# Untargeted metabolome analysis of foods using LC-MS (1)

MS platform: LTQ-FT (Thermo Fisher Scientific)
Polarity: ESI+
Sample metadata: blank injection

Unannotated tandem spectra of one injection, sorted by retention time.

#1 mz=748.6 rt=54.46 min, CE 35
<mzs>523.0</mzs>
<intensities>100</intensities>

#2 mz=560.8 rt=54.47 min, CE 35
<mzs>498.2 543.4</mzs>
<intensities>89 100</intensities>

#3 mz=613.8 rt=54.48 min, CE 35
<mzs>337.1 371.2 385.1 395.3 491.3 551.4 565.8 577.2 593.9 596.0</mzs>
<intensities>39 32 32 25 51 29 46 48 44 100</intensities>

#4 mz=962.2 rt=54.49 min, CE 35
<mzs>465.0 530.9 683.5 915.2 930.0 943.7 944.8 962.3</mzs>
<intensities>44 15 36 15 100 79 24 54</intensities>

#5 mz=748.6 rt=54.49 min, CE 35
<mzs>617.8 730.5</mzs>
<intensities>100 36</intensities>

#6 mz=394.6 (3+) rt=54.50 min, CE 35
<mzs>241.1 335.4 337.1 363.1 376.4 377.1 416.1 769.6 958.8 963.6</mzs>
<intensities>70 32 32 84 100 29 33 36 22 15</intensities>

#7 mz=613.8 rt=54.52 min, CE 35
<mzs>326.0 397.2 455.0 536.2 547.2 548.7 552.0 567.4 572.1 576.4</mzs>
<intensities>87 55 59 65 36 30 88 100 37 40</intensities>

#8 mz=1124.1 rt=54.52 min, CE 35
<mzs>659.4 999.1 1037.7 1100.9</mzs>
<intensities>43 40 70 100</intensities>

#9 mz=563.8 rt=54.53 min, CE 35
<mzs>170.8 254.9 313.4 371.2 427.1 449.3 450.3 452.8 536.1 544.9</mzs>
<intensities>16 19 33 26 20 19 27 27 17 100</intensities>

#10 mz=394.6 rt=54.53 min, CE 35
<mzs>116.7 147.0 179.1 181.0 286.6 324.3 327.2 337.7 376.2 377.3</mzs>
<intensities>17 18 17 30 13 18 28 18 65 100</intensities>

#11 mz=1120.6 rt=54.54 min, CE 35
<mzs>508.9 597.1 988.2 990.2 1102.6 1118.0</mzs>
<intensities>11 26 48 28 15 100</intensities>

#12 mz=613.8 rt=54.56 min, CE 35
<mzs>399.3 452.1 526.6 544.0 577.0 588.8 596.7</mzs>
<intensities>26 100 56 56 22 30 79</intensities>

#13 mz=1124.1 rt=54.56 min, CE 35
<mzs>624.0 932.4 991.8 1068.4 1114.3 1124.4</mzs>
<intensities>23 19 15 77 100 72</intensities>

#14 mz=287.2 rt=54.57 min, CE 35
<mzs>115.2 151.1 169.0 176.8 199.1 225.3 227.1 241.0 259.0 269.1</mzs>
<intensities>16 22 10 15 10 19 33 21 10 100</intensities>

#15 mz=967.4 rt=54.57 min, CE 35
<mzs>810.1 821.5 847.3 903.0 950.0</mzs>
<intensities>35 82 31 100 42</intensities>

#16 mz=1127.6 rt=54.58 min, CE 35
<mzs>452.1</mzs>
<intensities>100</intensities>

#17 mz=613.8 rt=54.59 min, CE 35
<mzs>397.5 456.3 490.6 595.5</mzs>
<intensities>51 43 100 60</intensities>

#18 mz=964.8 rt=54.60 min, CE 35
<mzs>646.1 792.5 946.9</mzs>
<intensities>11 64 100</intensities>

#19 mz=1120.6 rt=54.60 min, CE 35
<mzs>566.2 873.0 990.1 1027.0 1034.6 1060.5 1074.0</mzs>
<intensities>100 24 51 25 36 72 31</intensities>

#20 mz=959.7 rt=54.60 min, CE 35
<mzs>569.5 794.6 841.4 898.7 925.3</mzs>
<intensities>17 31 100 19 20</intensities>

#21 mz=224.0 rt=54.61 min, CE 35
<mzs>153.0 178.0 182.8 200.6 207.2</mzs>
<intensities>2 3 100 6 24</intensities>

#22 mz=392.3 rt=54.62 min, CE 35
<mzs>149.0 150.1 166.8 261.6 279.1 280.0 325.3 349.0 375.1 383.4</mzs>
<intensities>100 40 36 36 54 83 27 26 28 25</intensities>

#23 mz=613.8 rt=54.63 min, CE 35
<mzs>455.1 481.5 511.0 531.1 534.4 541.8 556.7 557.9 573.4 577.9</mzs>
<intensities>63 47 63 41 53 27 23 88 100 43</intensities>

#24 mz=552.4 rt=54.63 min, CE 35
<mzs>142.6 452.0 494.2 506.2 510.7 524.5 534.1 534.9 535.7</mzs>
<intensities>36 71 22 38 61 43 70 100 38</intensities>

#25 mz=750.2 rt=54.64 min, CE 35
<mzs>220.9 450.1 573.8 713.3 714.0 723.9 731.6</mzs>
<intensities>12 14 10 44 9 100 38</intensities>

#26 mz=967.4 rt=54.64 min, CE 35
<mzs>809.4 853.6 949.0 967.4</mzs>
<intensities>27 100 80 58</intensities>

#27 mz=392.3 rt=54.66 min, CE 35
<mzs>149.1 150.0 167.1 175.0 240.7 261.1 267.0 279.2 279.9 374.9</mzs>
<intensities>100 48 97 14 32 18 22 52 87 36</intensities>

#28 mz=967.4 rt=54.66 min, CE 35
<mzs>925.0 934.5</mzs>
<intensities>31 100</intensities>

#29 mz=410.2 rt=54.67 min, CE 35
<mzs>224.9 309.6 347.0 361.4 369.3 391.8 392.7 393.4</mzs>
<intensities>68 100 22 20 65 54 41 58</intensities>

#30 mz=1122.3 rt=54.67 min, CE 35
<mzs>608.3 747.3 778.4 858.4 878.2 890.3 990.1 991.3 1078.1 1103.4</mzs>
<intensities>16 15 18 12 25 28 100 32 19 13</intensities>
